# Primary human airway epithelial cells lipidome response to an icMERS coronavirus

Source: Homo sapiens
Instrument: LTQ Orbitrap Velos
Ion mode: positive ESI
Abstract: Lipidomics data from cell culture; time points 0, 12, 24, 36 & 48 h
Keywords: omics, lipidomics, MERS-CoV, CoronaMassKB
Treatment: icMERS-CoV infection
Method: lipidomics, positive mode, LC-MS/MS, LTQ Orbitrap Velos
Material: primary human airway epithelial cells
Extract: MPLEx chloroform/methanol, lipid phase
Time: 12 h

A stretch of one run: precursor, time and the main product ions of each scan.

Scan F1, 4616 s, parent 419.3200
strong (>30%): 360.839
medium (5-30%): 117.070 149.023
weak (<5%): 91.054 335.832 359.848 378.848

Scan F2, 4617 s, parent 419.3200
strong (>30%): 275.087 401.317
medium (5-30%): 117.066 149.074 193.079 221.270 289.272 293.218 297.216 359.162 360.196 361.165 375.310 402.377

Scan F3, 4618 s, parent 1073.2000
strong (>30%): 1055.019 1056.260
medium (5-30%): 790.787 825.622 864.079 893.182 902.519 985.069 986.083 999.229 1014.052 1014.935 1025.125 1037.409

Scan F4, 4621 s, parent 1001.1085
strong (>30%): 941.227 983.179 984.153
medium (5-30%): 289.150 659.754 708.886 831.202 883.118 939.130 942.090 942.862 954.270 955.546 965.076

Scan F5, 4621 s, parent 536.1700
strong (>30%): 149.045 281.051 299.062 415.037 476.870
medium (5-30%): 167.056 221.084 223.064 320.919 341.019 344.977 359.029 417.857 503.108

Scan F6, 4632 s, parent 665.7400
strong (>30%): 665.738
medium (5-30%): 352.394 646.724
weak (<5%): 353.397 356.390 647.728

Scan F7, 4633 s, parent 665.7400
strong (>30%): 609.481 646.936 647.857
medium (5-30%): 352.420 353.430 552.529 553.395 605.396 608.500 630.707 648.797

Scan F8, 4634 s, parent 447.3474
strong (>30%): 141.062 289.166 307.175
medium (5-30%): 85.106 99.070 431.165
weak (<5%): 149.054 387.157 429.374 430.346

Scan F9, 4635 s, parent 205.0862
strong (>30%): 149.013 163.048 187.214
medium (5-30%): 104.096 121.148 159.208 188.187 203.091
weak (<5%): 162.189 198.120

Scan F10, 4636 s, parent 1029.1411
strong (>30%): 1010.998 1012.283
medium (5-30%): 331.172 605.753 760.960 789.107 909.239 925.162 942.246 964.141 969.118 986.549 993.161 999.109

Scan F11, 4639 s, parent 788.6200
strong (>30%): 184.018
medium (5-30%): 185.043 603.640 770.016 770.827 771.747
weak (<5%): 524.523 711.597 728.029 728.721 730.804 745.745

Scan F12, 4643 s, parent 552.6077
strong (>30%): 296.333 534.679 535.693
medium (5-30%): 297.363 492.473 496.383

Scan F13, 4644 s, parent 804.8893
strong (>30%): 184.073 356.389 804.890
medium (5-30%): 109.101 185.078 193.960 283.762 296.333 300.328 332.895 338.372 432.796 490.399 714.091

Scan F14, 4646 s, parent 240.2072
strong (>30%): 100.138 181.217
medium (5-30%): 164.177 222.192
weak (<5%): 114.137 180.191 223.176

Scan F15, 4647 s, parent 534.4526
strong (>30%): 415.859 474.873 492.882
medium (5-30%): 119.841 161.804 233.119 271.892 288.910 300.909 306.921 318.919 356.848 433.871 475.868

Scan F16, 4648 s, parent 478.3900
strong (>30%): 322.915 419.853
medium (5-30%): 304.904 360.839 418.854
weak (<5%): 167.994 204.260 253.922 263.900 281.909 356.241 376.116 437.861 467.042

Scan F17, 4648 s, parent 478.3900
strong (>30%): 418.125 460.395 461.341
medium (5-30%): 337.406 360.871 393.209 405.265 415.326 419.155 420.343 433.408 434.443 436.252 450.401

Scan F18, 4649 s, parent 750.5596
strong (>30%): 707.620
medium (5-30%): 390.409 412.326 577.814 578.859 579.792 580.777 595.711 626.844 652.750 690.763 706.930 732.766 733.683

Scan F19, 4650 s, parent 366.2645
strong (>30%): 348.293 349.357
medium (5-30%): 180.198 206.260 278.269 292.260 306.287 307.257 308.273 321.275 322.345 324.263 331.399 338.296

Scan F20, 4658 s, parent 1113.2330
strong (>30%): 627.717 773.445 1053.759 1063.302 1068.306 1071.404 1095.224 1096.097
medium (5-30%): 338.383 806.950 884.943 952.364 1013.296 1056.136

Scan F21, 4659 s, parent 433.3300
strong (>30%): 127.079 141.125 275.267 289.160 320.987 322.963 415.354 416.407
medium (5-30%): 85.098 293.313 307.327 319.005 373.128 375.288

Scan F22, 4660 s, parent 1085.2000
strong (>30%): 1067.208 1068.312
medium (5-30%): 829.013 912.242 951.651 1022.321 1024.443 1025.192 1028.088 1039.278 1049.549 1050.566 1056.143 1075.741

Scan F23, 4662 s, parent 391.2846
strong (>30%): 113.088 149.004 279.168
medium (5-30%): 167.029 261.068 373.333
weak (<5%): 259.904 374.306

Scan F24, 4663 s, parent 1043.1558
strong (>30%): 1025.255 1026.276
medium (5-30%): 653.713 715.817 869.740 893.773 919.998 923.196 958.168 983.419 984.995 998.437 1006.914 1037.412

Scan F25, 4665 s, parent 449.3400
strong (>30%): 141.107 142.102 290.174 291.175 389.381 431.485
medium (5-30%): 289.100 308.294 309.278 391.327 407.308 430.469 432.440 433.237

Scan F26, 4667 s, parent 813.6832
strong (>30%): 184.005 795.747
medium (5-30%): 606.663 753.690 754.846 755.912 796.764
weak (<5%): 207.816 715.661 726.788 728.557 729.691 739.520 752.030

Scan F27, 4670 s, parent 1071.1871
strong (>30%): 1052.908 1054.217
medium (5-30%): 842.140 861.673 899.340 986.487 1008.791 1011.333 1012.089 1013.167 1023.366 1035.321 1048.138 1061.662

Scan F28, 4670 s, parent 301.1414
strong (>30%): 301.141
medium (5-30%): 240.232 277.826
weak (<5%): 101.961 105.067 119.089 140.106 207.903 234.898 258.899 276.910 282.316 283.203 294.828

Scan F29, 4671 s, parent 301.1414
strong (>30%): 241.235 283.230
medium (5-30%): 182.171 185.193 201.018 225.269 242.117 243.155 244.224 257.256 258.317 259.156 265.184 284.199

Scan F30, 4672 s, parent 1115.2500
strong (>30%): 1055.051 1097.073 1097.819
medium (5-30%): 488.027 508.830 733.778 780.682 785.530 801.840 863.876 1041.170 1056.218 1079.212 1087.146

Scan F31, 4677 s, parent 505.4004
strong (>30%): 487.468
medium (5-30%): 281.101 381.659 417.033 420.276 431.375 445.317 446.222 447.341 461.477 463.266 469.508 488.420 497.077

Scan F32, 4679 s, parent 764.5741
strong (>30%): 567.804 633.904 704.690 721.612 746.698
medium (5-30%): 568.710 623.681 632.909 640.743 676.235 679.635 706.572 720.599 747.779

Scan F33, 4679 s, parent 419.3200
strong (>30%): 360.839
medium (5-30%): 117.070 149.023
weak (<5%): 123.041 335.829 359.839 378.849

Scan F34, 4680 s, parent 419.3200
strong (>30%): 127.103 275.113 293.347 401.379
medium (5-30%): 71.083 148.996 221.186 289.262 297.258 345.231 359.189 361.019 375.336 402.386

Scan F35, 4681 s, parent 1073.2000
strong (>30%): 817.974 1014.018 1055.212 1056.346
medium (5-30%): 704.874 740.949 789.189 867.922 926.159 942.802 988.091 1011.185 1018.064 1046.651

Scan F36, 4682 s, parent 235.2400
strong (>30%): 118.123
medium (5-30%): 179.107 193.021 207.081
weak (<5%): 105.034 132.964 157.000 217.195

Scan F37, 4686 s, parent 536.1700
strong (>30%): 149.045 281.052 299.062 415.037 476.871
medium (5-30%): 167.056 221.085 223.064 320.920 344.977 359.029 417.858 451.863 503.108

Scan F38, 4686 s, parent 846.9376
strong (>30%): 184.074 356.389 846.939
medium (5-30%): 185.078
weak (<5%): 120.119 163.113 260.956 280.911 338.382 590.665 597.606 704.663 748.534 752.866

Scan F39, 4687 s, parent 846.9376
strong (>30%): 356.406
medium (5-30%): 828.947 830.026
weak (<5%): 547.801 575.624 661.748 787.233 787.911 789.088

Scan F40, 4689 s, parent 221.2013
strong (>30%): 203.118
medium (5-30%): 99.076 118.114 135.097 145.072 146.106 161.099 165.138 175.139 177.126 179.045 179.869 193.204 204.188

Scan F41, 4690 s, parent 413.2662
strong (>30%): 301.222 353.320 395.375
medium (5-30%): 255.293 269.318 302.265 313.346 354.292 355.207 356.214 369.226 377.444 394.425 396.416

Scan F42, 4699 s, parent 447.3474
strong (>30%): 141.079 289.077 307.176
medium (5-30%): 85.090 99.092 430.974
weak (<5%): 149.091 287.275 429.410

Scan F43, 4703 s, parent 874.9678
strong (>30%): 300.296
medium (5-30%): 575.623 577.639 601.681 603.747 790.618 856.927 857.971
weak (<5%): 301.023 338.387 814.795 816.733 819.062 839.878

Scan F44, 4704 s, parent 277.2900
strong (>30%): 132.134 146.181
medium (5-30%): 217.224 259.241
weak (<5%): 147.080 203.222 218.244 221.273 231.263 235.246 260.241

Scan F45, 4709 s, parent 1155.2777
strong (>30%): 1155.278
medium (5-30%): 594.524 799.799 995.277 1046.597 1067.283 1079.478 1095.226 1096.120 1120.241 1137.413
weak (<5%): 578.514 872.152 985.545

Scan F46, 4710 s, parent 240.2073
strong (>30%): 100.109 181.186
medium (5-30%): 141.115 180.178 222.198 223.171
weak (<5%): 86.122 164.174 182.030

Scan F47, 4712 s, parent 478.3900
strong (>30%): 322.915 360.839 419.853
medium (5-30%): 304.905 418.855
weak (<5%): 106.890 156.180 263.902 331.249 355.968 437.862 442.373 469.253

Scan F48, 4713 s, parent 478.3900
strong (>30%): 419.364 460.411 461.395
medium (5-30%): 337.402 360.876 390.250 404.350 418.181 420.466 421.689 433.394 436.433 443.371 459.562

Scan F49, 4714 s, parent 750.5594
strong (>30%): 707.658
medium (5-30%): 390.358 412.308 609.688 626.738 632.878 652.644 665.576 690.596 708.476 731.950 732.683 733.721
weak (<5%): 673.303

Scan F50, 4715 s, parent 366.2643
strong (>30%): 348.308 349.267
medium (5-30%): 240.172 266.193 267.156 279.249 281.280 306.174 308.283 309.123 322.156 324.281 330.312 338.350

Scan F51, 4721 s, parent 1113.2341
strong (>30%): 1095.245
medium (5-30%): 409.419 747.531 760.863 847.088 953.263 983.115 993.873 1041.708 1050.907 1053.175 1069.177 1071.299 1075.447

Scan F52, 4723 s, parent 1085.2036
strong (>30%): 1067.413 1068.338
medium (5-30%): 774.745 804.451 832.850 889.815 969.115 988.918 1024.621 1025.361 1026.460 1027.220 1050.180 1055.143

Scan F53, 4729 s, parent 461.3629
strong (>30%): 141.118 155.023 289.122 303.171 307.230 321.332 443.343
medium (5-30%): 85.082 149.055 401.211 402.276 403.357 405.278 444.362

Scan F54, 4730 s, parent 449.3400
strong (>30%): 141.124 289.275 290.121 291.240 431.421
medium (5-30%): 142.058 308.296 389.242 391.348 406.185 407.246 413.420 432.288 433.200

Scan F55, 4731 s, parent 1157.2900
strong (>30%): 1157.297
medium (5-30%): 449.360 734.858 749.648 754.818 790.810 809.938 997.902 1093.892 1097.958 1112.223 1122.192 1139.483 1140.345

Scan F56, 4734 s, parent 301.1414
strong (>30%): 241.261 283.273
medium (5-30%): 184.223 186.098 214.126 215.274 231.230 243.298 245.183 255.282 257.230 258.216 259.319 284.326

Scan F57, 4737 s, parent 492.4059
strong (>30%): 432.087 447.383 474.406
medium (5-30%): 407.143 416.250 419.417 433.015 434.269 446.417 450.324 456.363 475.334 483.915
weak (<5%): 449.471

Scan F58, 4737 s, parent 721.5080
strong (>30%): 184.074
medium (5-30%): 185.078 469.201 595.332
weak (<5%): 215.173 342.335 383.691 385.175 476.855 564.261 579.772 596.370 611.922 670.443

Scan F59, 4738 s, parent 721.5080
strong (>30%): 184.144 595.506 661.737 703.809 704.763
medium (5-30%): 575.643 597.689 606.721 623.517 660.976 662.630 663.569 686.689 702.853

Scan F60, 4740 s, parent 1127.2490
strong (>30%): 1109.333
medium (5-30%): 489.407 513.468 618.890 897.283 903.146 951.936 1067.253 1081.656 1083.512 1085.450 1092.114 1110.400 1118.152
